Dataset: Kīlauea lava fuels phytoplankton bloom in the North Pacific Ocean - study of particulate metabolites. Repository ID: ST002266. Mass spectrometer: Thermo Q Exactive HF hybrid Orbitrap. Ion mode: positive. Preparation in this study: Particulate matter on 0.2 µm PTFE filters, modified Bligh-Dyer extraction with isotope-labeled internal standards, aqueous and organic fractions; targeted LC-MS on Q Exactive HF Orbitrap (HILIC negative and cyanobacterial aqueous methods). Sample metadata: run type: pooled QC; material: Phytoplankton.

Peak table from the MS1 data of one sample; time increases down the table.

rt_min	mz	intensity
1.12	128.1312	6.1e5
1.12	173.1303	1.3e5
1.12	127.1249	1.2e5
1.12	204.9570	4.2e4
1.12	177.9482	3.4e4
1.12	189.1234	1.3e5
1.12	276.1079	8.0e4
1.12	99.9803	3.8e4
1.13	103.0546	2.0e5
1.13	123.0806	1.2e5
1.13	195.1015	7.6e4
1.13	141.1274	4.4e4
1.13	206.1387	2.4e5
1.13	241.1046	6.6e4
1.13	296.9708	3.6e4
1.13	178.0580	3.3e4
1.14	99.0141	9.3e4
1.14	107.0495	6.0e4
1.14	101.0714	5.2e4
1.14	220.1180	3.9e4
1.15	230.0594	2.7e5
1.15	181.0260	6.8e4
1.15	105.0703	5.5e4
1.15	191.9561	5.5e4
1.15	223.0940	1.9e5
1.15	110.5220	1.5e5
1.15	143.0703	1.1e5
1.15	177.9482	4.7e4
1.15	119.0360	3.4e4
1.16	165.0910	1.7e5
1.16	119.0858	1.2e5
1.16	246.1700	1.1e5
1.16	100.0398	3.5e4
1.17	252.1092	7.2e5
1.17	176.9719	4.6e5
1.17	136.0618	3.2e5
1.17	183.1016	1.8e5
1.17	114.9718	1.4e5
1.17	147.0804	6.9e4
1.17	162.0775	6.4e4
1.17	188.1281	4.0e4
1.17	156.9661	9.7e4
1.17	166.9431	6.0e4
1.17	319.8794	4.4e4
1.17	124.0759	3.8e4
1.17	121.0277	3.4e4
1.18	171.1015	1.1e5
1.18	135.0805	7.0e4
1.18	141.0545	5.5e4
1.18	167.0700	5.3e4
1.18	180.5745	4.2e4
1.18	154.9669	3.4e4
1.18	203.1391	1.1e5
1.18	137.0961	1.0e5
1.18	313.1758	9.5e4
1.18	181.1223	9.5e4
1.18	172.9774	6.5e4
1.19	260.1606	9.2e4
1.19	141.9834	5.9e4
1.19	111.0556	4.1e4
1.19	369.0505	3.3e4
1.19	216.0955	1.4e5
1.19	90.9482	1.3e5
1.19	252.0456	4.1e4
1.19	223.0635	3.8e4
1.20	149.9404	2.9e5
1.20	119.0606	7.3e4
1.20	155.0702	8.5e4
1.20	233.1495	7.4e4
1.21	180.1594	8.2e4
1.21	117.0913	6.2e4
1.21	182.0673	5.2e4
1.21	125.9612	4.8e4
1.21	152.1281	4.1e4
1.21	100.0332	3.9e4
1.22	199.1693	1.3e5
1.22	156.1020	4.9e4
1.22	249.1850	3.6e4
1.22	155.9746	3.5e4
1.22	141.9586	6.3e5
1.22	210.0584	3.9e5
1.22	163.0753	8.0e4
1.22	322.1875	6.4e4
1.22	292.9420	5.8e4
1.22	173.9581	3.5e4
1.23	137.0458	6.1e5
1.23	138.0550	7.7e4
1.23	181.0859	5.2e4
1.23	97.0401	4.0e4
1.24	219.0474	4.2e5
1.24	297.1921	4.8e4
1.24	148.5224	4.6e4
1.24	179.1066	4.4e4
1.24	211.0965	3.3e4
1.24	201.1121	3.5e4
1.24	161.9695	3.5e4
1.24	151.9786	3.3e4
1.25	177.0546	2.7e5
1.25	226.0532	1.6e5
1.25	110.5220	1.4e5
